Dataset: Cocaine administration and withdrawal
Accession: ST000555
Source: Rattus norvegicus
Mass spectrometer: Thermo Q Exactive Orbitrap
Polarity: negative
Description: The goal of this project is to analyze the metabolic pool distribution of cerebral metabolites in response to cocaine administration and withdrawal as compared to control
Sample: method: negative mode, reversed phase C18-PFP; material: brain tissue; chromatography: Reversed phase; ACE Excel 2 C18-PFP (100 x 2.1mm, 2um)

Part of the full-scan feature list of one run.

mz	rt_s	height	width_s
348.4	366	7.4e3	6
969.9	366	7.4e3	3
676.6	366	6.9e3	2
723.3	366	6.0e3	6
267.3	367	2.8e4	3
875.7	367	2.1e4	10
849.4	367	1.6e4	13
726.5	367	1.4e4	14
908.2	367	1.1e4	8
533.5	367	9.9e3	5
667.2	367	9.8e3	12
797.6	367	8.6e3	5
608.9	367	8.4e3	2
934.0	367	8.0e3	6
679.3	367	7.9e3	5
437.3	367	7.5e3	7
493.4	367	6.6e3	5
868.3	367	3.1e4	4
741.6	367	2.5e4	10
903.5	367	1.9e4	6
710.5	367	1.0e4	3
918.2	367	9.2e3	8
592.0	367	8.5e3	4
391.6	367	7.5e3	2
663.6	367	6.8e3	7
315.2	367	6.5e3	4
981.7	367	6.3e3	3
669.1	367	6.3e3	5
371.8	367	5.5e3	9
666.2	367	5.5e3	6
830.2	367	2.5e4	4
904.2	367	2.2e4	4
927.9	367	2.1e4	5
880.4	367	1.5e4	9
655.2	367	1.5e4	8
888.6	367	1.5e4	10
974.4	367	1.3e4	5
950.1	367	1.3e4	4
990.4	367	1.3e4	9
892.8	367	1.2e4	3
352.5	367	9.4e3	6
724.9	367	8.2e3	3
814.7	367	7.5e3	10
802.7	367	6.5e3	5
944.7	367	5.7e3	8
951.5	368	2.4e4	6
910.3	368	1.7e4	6
890.7	368	1.5e4	5
907.2	368	1.5e4	3
625.3	368	1.4e4	6
630.7	368	1.1e4	1
677.0	368	1.0e4	5
987.4	368	8.2e3	3
812.5	368	6.5e3	8
650.8	368	6.0e3	3
519.5	368	5.7e3	8
652.7	368	5.6e3	5
989.2	368	1.2e4	5
939.8	368	1.1e4	2
648.8	368	9.4e3	3
729.7	368	8.3e3	2
804.5	368	8.2e3	4
354.6	368	6.3e3	4
696.9	368	5.8e3	5
951.9	369	3.7e4	4
936.2	369	3.2e4	3
979.2	369	2.7e4	8
926.8	369	1.7e4	6
801.6	369	1.5e4	9
989.6	369	1.5e4	11
655.6	369	1.3e4	7
946.9	369	1.2e4	5
583.6	369	9.4e3	3
902.1	369	7.8e3	4
706.5	369	7.6e3	9
372.7	369	6.3e3	2
727.7	369	6.1e3	4
978.4	369	2.6e4	8
700.4	369	1.0e4	3
634.4	369	9.4e3	7
815.7	369	8.6e3	3
937.7	369	8.4e3	6
391.3	369	6.1e3	5
892.4	370	2.0e4	6
816.3	370	2.0e4	6
881.5	370	1.2e4	8
392.3	370	1.2e4	8
973.1	370	9.3e3	3
785.6	370	7.6e3	9
631.9	370	6.0e3	3
771.6	370	5.8e3	3
748.5	370	5.8e3	5
777.4	370	5.8e3	7
824.1	370	3.0e4	6
793.4	370	2.8e4	5
890.4	370	2.6e4	7
882.4	370	2.3e4	6
927.4	370	1.8e4	3
855.4	370	1.6e4	12
423.4	370	1.0e4	4
362.5	370	9.5e3	5
395.2	370	9.4e3	3
838.9	370	6.8e3	10
784.7	370	6.0e3	9
962.4	370	5.9e3	3
685.4	370	5.5e3	5
657.0	371	2.1e4	6
378.8	371	1.5e4	3
802.3	371	1.2e4	6
941.6	371	9.9e3	7
948.1	371	9.5e3	3
596.5	371	8.7e3	4
754.5	371	6.5e3	2
711.3	371	5.6e3	3
716.6	371	2.8e4	6
393.3	371	2.2e4	2
649.5	371	1.2e4	7
324.4	371	1.1e4	2
687.0	371	1.0e4	4
991.6	371	9.0e3	5
287.3	371	8.2e3	2
906.9	371	6.9e3	4
955.8	372	3.3e4	4
856.9	372	1.7e4	5
809.3	372	1.6e4	5
893.2	372	1.2e4	4
397.2	372	1.1e4	5
417.3	372	1.1e4	3
667.0	372	1.0e4	2
369.4	372	7.8e3	2
302.3	372	6.4e3	7
753.6	372	5.9e3	5
671.5	372	5.4e3	2
864.1	372	3.7e4	5
914.8	372	1.6e4	4
910.5	372	1.2e4	6
308.4	372	6.8e3	4
592.9	372	6.3e3	4
644.3	372	5.9e3	3
968.5	372	5.5e3	7
952.8	373	3.2e4	14
903.8	373	1.9e4	4
882.1	373	1.5e4	4
913.8	373	1.2e4	4
858.5	373	1.1e4	3
522.6	373	7.1e3	5
923.4	373	6.8e3	13
912.9	373	6.5e3	3
775.8	373	6.1e3	4
737.6	373	6.0e3	7
891.3	373	3.0e4	8
441.3	373	2.2e4	3
806.7	373	2.1e4	7
888.2	373	1.6e4	4
902.7	373	1.1e4	5
819.2	373	9.3e3	1
967.1	373	8.7e3	5
778.3	373	8.2e3	4
825.9	373	7.6e3	4
946.8	373	7.0e3	3
738.7	373	6.9e3	5
958.2	373	6.8e3	4
944.1	373	6.7e3	6
879.1	373	6.4e3	5
917.0	373	6.2e3	3
745.6	373	5.7e3	7
833.7	374	1.9e4	5
854.3	374	1.8e4	7
425.3	374	1.5e4	2
657.4	374	1.4e4	4
800.2	374	1.3e4	8
973.7	374	1.2e4	7
909.6	374	1.0e4	6
723.6	374	9.0e3	4
985.9	374	7.1e3	5
278.6	374	5.6e3	6
840.4	374	2.6e4	6
480.5	374	2.2e4	4
807.4	374	2.2e4	6
536.6	374	1.9e4	6
816.0	374	1.8e4	3
721.6	374	1.0e4	4
720.6	374	9.9e3	7
967.7	374	9.3e3	8
702.6	374	8.8e3	9
966.4	374	8.6e3	5
898.5	374	8.3e3	5
949.5	374	7.7e3	3
523.5	374	7.5e3	2
938.1	374	6.9e3	7
322.4	374	6.8e3	11
595.3	374	5.9e3	3
684.5	374	5.5e3	9
648.9	374	5.5e3	3
674.0	374	5.4e3	4
952.2	374	3.0e4	3
892.8	374	1.8e4	5
877.9	374	1.2e4	5
880.8	374	8.6e3	4
722.6	374	8.5e3	5
964.2	374	8.4e3	1
810.2	374	7.5e3	9
911.7	374	7.4e3	2
673.6	374	7.0e3	5
698.5	374	6.9e3	4
998.1	374	6.7e3	4
653.6	374	6.3e3	6
960.2	374	5.5e3	3
354.9	375	2.5e4	2
398.8	375	2.4e4	3
792.7	375	1.8e4	3
831.0	375	1.4e4	2
916.1	375	1.0e4	1
806.2	375	9.8e3	4
912.3	375	9.1e3	8
396.8	375	6.1e3	3
743.5	375	5.5e3	4
974.9	375	1.4e4	8
161.0	375	1.1e4	2
934.5	375	7.6e3	3
932.7	376	1.3e4	3
972.5	376	8.3e3	2
842.8	376	6.7e3	2
983.9	376	6.3e3	3
440.6	376	2.4e4	5
185.0	376	1.4e4	7
188.9	376	1.4e4	6
264.6	376	7.3e3	7
982.6	376	6.9e3	3
999.6	376	6.7e3	2
988.0	376	6.1e3	4
206.8	376	5.9e3	9
971.4	376	5.5e3	6
356.7	377	3.0e4	4
334.8	377	2.8e4	3
484.6	377	2.3e4	5
272.8	377	2.2e4	5
250.8	377	1.7e4	6
824.8	377	1.4e4	3
370.8	377	1.3e4	5
378.7	377	1.3e4	5
347.9	377	9.9e3	4
144.9	377	9.7e3	7
590.5	377	8.7e3	3
431.7	377	7.8e3	2
439.9	377	7.2e3	4
416.9	377	5.9e3	6
418.8	377	5.4e3	5
506.8	377	1.5e4	4
101.0	377	1.2e4	11
612.9	377	1.1e4	5
228.9	377	1.1e4	7
334.3	377	9.5e3	4
436.9	377	8.2e3	6
389.8	377	8.0e3	3
392.7	377	7.4e3	5
167.0	378	9.8e3	8
295.0	378	8.3e3	5
454.6	378	7.2e3	5
266.9	381	5.8e3	4
